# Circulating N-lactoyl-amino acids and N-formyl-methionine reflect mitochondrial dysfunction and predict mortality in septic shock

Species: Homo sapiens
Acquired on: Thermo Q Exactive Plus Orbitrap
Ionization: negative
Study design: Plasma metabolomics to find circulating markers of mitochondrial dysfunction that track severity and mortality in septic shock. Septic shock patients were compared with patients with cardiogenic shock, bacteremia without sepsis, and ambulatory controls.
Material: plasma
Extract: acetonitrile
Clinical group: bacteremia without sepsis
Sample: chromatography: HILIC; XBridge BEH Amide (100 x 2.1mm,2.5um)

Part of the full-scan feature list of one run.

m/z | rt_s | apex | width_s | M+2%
207.058 | 248 | 9.1e5 | 6 | -
253.093 | 248 | 8.6e5 | 6 | -
115.021 | 248 | 7.4e5 | 8 | -
130.051 | 248 | 6.5e5 | 5 | -
93.039 | 248 | 6.0e5 | 7 | -
71.014 | 248 | 5.9e5 | 7 | -
118.031 | 248 | 5.4e5 | 9 | -
74.024 | 248 | 4.7e5 | 7 | -
224.027 | 248 | 3.4e5 | 9 | -
351.132 | 248 | 2.9e5 | 6 | -
89.484 | 248 | 2.8e5 | 7 | -
91.555 | 248 | 2.5e5 | 7 | -
371.105 | 248 | 2.4e5 | 12 | -
359.080 | 248 | 2.3e5 | 8 | -
269.979 | 248 | 2.3e5 | 8 | -
176.002 | 248 | 2.2e5 | 6 | -
220.022 | 248 | 2.1e5 | 6 | -
195.066 | 248 | 2.0e5 | 5 | -
144.045 | 248 | 2.0e5 | 9 | -
302.000 | 248 | 1.8e5 | 6 | -
289.986 | 248 | 1.7e5 | 8 | -
309.086 | 248 | 1.7e5 | 3 | -
279.989 | 248 | 1.6e5 | 7 | -
148.991 | 248 | 1.6e5 | 9 | -
271.975 | 248 | 1.5e5 | 8 | -
135.027 | 248 | 1.4e5 | 12 | -
274.985 | 248 | 1.3e5 | 3 | -
373.102 | 248 | 1.2e5 | 10 | -
84.009 | 248 | 1.2e5 | 16 | -
305.009 | 248 | 9.6e4 | 8 | -
123.020 | 248 | 8.6e4 | 8 | -
106.050 | 249 | 5.5e5 | 5 | -
328.152 | 249 | 5.2e5 | 5 | -
364.128 | 249 | 4.1e5 | 3 | -
246.075 | 249 | 3.9e5 | 12 | -
291.000 | 249 | 3.0e5 | 8 | -
88.568 | 249 | 3.0e5 | 7 | -
160.040 | 249 | 2.8e5 | 7 | -
259.013 | 249 | 2.6e5 | 10 | -
117.034 | 249 | 2.1e5 | 8 | -
114.024 | 249 | 2.0e5 | 6 | -
276.085 | 249 | 1.9e5 | 8 | -
146.966 | 249 | 1.9e5 | 16 | -
146.061 | 249 | 1.9e5 | 8 | -
196.008 | 249 | 1.8e5 | 9 | -
292.996 | 249 | 1.8e5 | 7 | -
281.986 | 249 | 1.2e5 | 7 | -
202.068 | 250 | 3.9e5 | 6 | -
117.056 | 250 | 3.9e5 | 9 | -
205.078 | 250 | 3.6e5 | 5 | -
627.375 | 250 | 3.0e5 | 12 | -
149.993 | 250 | 1.7e5 | 12 | -
138.037 | 250 | 1.0e5 | 12 | -
174.037 | 251 | 6.5e5 | 13 | -
271.626 | 251 | 3.3e5 | 6 | -
331.033 | 251 | 2.8e5 | 9 | -
334.043 | 251 | 1.8e5 | 10 | -
280.070 | 251 | 9.4e4 | 5 | -
208.062 | 251 | 9.4e4 | 6 | -
126.031 | 251 | 6.0e4 | 36 | -
119.045 | 251 | 5.1e4 | 9 | -
221.006 | 254 | 2.7e5 | 7 | -
290.068 | 254 | 2.6e5 | 3 | -
305.021 | 254 | 2.3e5 | 5 | -
98.967 | 254 | 1.4e5 | 25 | -
185.022 | 254 | 1.4e5 | 8 | -
140.913 | 254 | 9.1e4 | 8 | -
97.030 | 254 | 8.6e4 | 6 | -
134.047 | 254 | 7.0e4 | 11 | -
133.031 | 254 | 6.4e4 | 7 | -
127.040 | 254 | 6.1e4 | 8 | -
279.233 | 254 | 5.2e4 | 47 | -
115.004 | 254 | 4.0e4 | 38 | -
75.009 | 255 | 7.2e5 | 8 | -
104.044 | 255 | 7.0e5 | 6 | -
129.019 | 255 | 6.8e5 | 13 | -
190.072 | 255 | 6.3e5 | 5 | -
173.057 | 255 | 6.2e5 | 5 | -
131.084 | 255 | 4.6e5 | 5 | -
200.061 | 255 | 4.3e5 | 5 | -
203.071 | 255 | 3.4e5 | 5 | -
116.072 | 255 | 3.2e5 | 5 | -
287.058 | 255 | 3.0e5 | 5 | -
99.009 | 255 | 2.8e5 | 6 | -
223.097 | 255 | 2.7e5 | 5 | -
174.017 | 255 | 2.7e5 | 5 | -
186.077 | 255 | 1.9e5 | 6 | -
185.043 | 255 | 1.2e5 | 6 | -
242.101 | 255 | 1.2e5 | 5 | -
250.982 | 255 | 9.5e4 | 8 | -
228.064 | 255 | 8.8e4 | 6 | -
156.012 | 255 | 8.7e4 | 40 | -
294.156 | 255 | 8.0e4 | 5 | -
250.073 | 255 | 6.3e4 | 15 | -
231.045 | 255 | 5.6e4 | 6 | -
114.935 | 255 | 5.1e4 | 12 | -
195.906 | 255 | 4.8e4 | 11 | -
212.090 | 256 | 7.3e5 | 6 | -
235.072 | 256 | 3.8e5 | 5 | -
170.080 | 256 | 2.4e5 | 6 | -
188.093 | 256 | 2.2e5 | 4 | -
186.052 | 256 | 1.6e5 | 6 | -
229.048 | 256 | 1.4e5 | 6 | -
252.083 | 256 | 1.4e5 | 5 | -
296.074 | 256 | 1.0e5 | 6 | -
367.130 | 256 | 9.3e4 | 6 | -
300.067 | 256 | 6.0e4 | 11 | -
110.036 | 256 | 4.2e4 | 46 | -
91.051 | 257 | 5.3e5 | 6 | -
210.088 | 257 | 4.8e5 | 6 | -
147.066 | 257 | 4.5e5 | 6 | -
233.078 | 257 | 2.4e5 | 7 | -
126.905 | 257 | 1.8e5 | 8 | -
143.046 | 257 | 1.6e5 | 7 | -
152.033 | 257 | 9.2e4 | 5 | -
838.844 | 257 | 8.6e4 | 6 | -
196.994 | 257 | 4.3e4 | 32 | -
122.036 | 257 | 3.1e4 | 7 | -
301.021 | 258 | 4.6e5 | 6 | -
217.052 | 258 | 3.5e5 | 6 | -
775.847 | 258 | 3.3e5 | 6 | -
103.015 | 258 | 2.6e5 | 5 | -
220.063 | 258 | 2.1e5 | 7 | -
172.958 | 258 | 2.0e5 | 8 | -
303.018 | 258 | 1.8e5 | 6 | -
328.040 | 258 | 1.2e5 | 7 | -
383.024 | 258 | 8.6e4 | 5 | -
110.025 | 258 | 8.6e4 | 32 | -
279.039 | 258 | 7.5e4 | 4 | -
219.066 | 258 | 7.5e4 | 5 | -
98.949 | 258 | 7.3e4 | 25 | -
216.056 | 258 | 7.1e4 | 7 | -
157.087 | 258 | 6.3e4 | 47 | -
358.980 | 258 | 5.4e4 | 5 | -
407.068 | 258 | 4.6e4 | 6 | -
159.029 | 258 | 4.3e4 | 7 | -
153.030 | 259 | 6.8e5 | 6 | -
265.044 | 259 | 4.7e5 | 7 | -
327.024 | 259 | 3.7e5 | 6 | -
306.058 | 259 | 3.7e5 | 6 | -
272.091 | 259 | 3.0e5 | 7 | -
487.132 | 259 | 2.7e5 | 5 | -
201.088 | 259 | 2.5e5 | 5 | -
574.092 | 259 | 2.4e5 | 5 | -
325.065 | 259 | 1.8e5 | 7 | -
509.114 | 259 | 1.6e5 | 5 | -
236.114 | 259 | 1.4e5 | 6 | -
363.105 | 259 | 1.3e5 | 5 | -
329.021 | 259 | 1.3e5 | 5 | -
350.039 | 259 | 1.3e5 | 6 | -
244.059 | 259 | 1.1e5 | 7 | -
223.009 | 259 | 1.1e5 | 5 | -
274.088 | 259 | 1.1e5 | 6 | -
580.112 | 259 | 9.4e4 | 6 | -
176.994 | 259 | 8.0e4 | 12 | -
327.045 | 259 | 5.7e4 | 6 | -
416.010 | 259 | 5.4e4 | 8 | -
183.041 | 259 | 4.8e4 | 6 | -
298.070 | 259 | 4.8e4 | 13 | -
362.084 | 261 | 3.2e5 | 5 | -
124.002 | 261 | 3.1e5 | 44 | -
427.085 | 261 | 2.9e5 | 6 | -
175.018 | 261 | 2.2e5 | 6 | -
131.046 | 261 | 1.5e5 | 7 | -
384.080 | 261 | 1.4e5 | 4 | -
449.068 | 261 | 1.3e5 | 5 | -
527.213 | 261 | 1.2e5 | 10 | -
212.002 | 261 | 1.1e5 | 6 | -
294.113 | 261 | 9.4e4 | 7 | -
959.870 | 261 | 8.5e4 | 5 | -
412.039 | 261 | 8.1e4 | 5 | -
298.933 | 261 | 6.6e4 | 8 | -
124.023 | 261 | 6.4e4 | 6 | -
129.092 | 261 | 5.6e4 | 50 | -
140.010 | 262 | 7.3e5 | 10 | -
389.021 | 262 | 3.0e5 | 6 | -
184.013 | 262 | 2.2e5 | 10 | -
97.005 | 262 | 2.2e5 | 10 | -
254.080 | 262 | 2.1e5 | 5 | -
96.021 | 262 | 2.1e5 | 8 | -
309.669 | 262 | 1.6e5 | 7 | -
244.083 | 262 | 1.6e5 | 6 | -
204.998 | 262 | 1.4e5 | 10 | -
265.019 | 262 | 1.2e5 | 11 | -
446.980 | 262 | 7.3e4 | 7 | -
267.994 | 262 | 6.2e4 | 8 | -
122.000 | 262 | 5.0e4 | 11 | -
161.009 | 262 | 4.0e4 | 24 | -
146.046 | 263 | 6.2e5 | 6 | -
613.359 | 263 | 4.3e5 | 7 | -
139.026 | 263 | 3.1e5 | 8 | -
247.063 | 263 | 1.3e5 | 12 | -
244.094 | 263 | 1.3e5 | 8 | -
393.115 | 263 | 1.0e5 | 5 | -
242.972 | 263 | 9.4e4 | 8 | -
367.039 | 263 | 9.2e4 | 6 | -
300.952 | 263 | 6.1e4 | 6 | -
347.022 | 263 | 5.9e4 | 11 | -
303.029 | 263 | 4.2e4 | 6 | -
369.004 | 263 | 4.1e4 | 8 | -
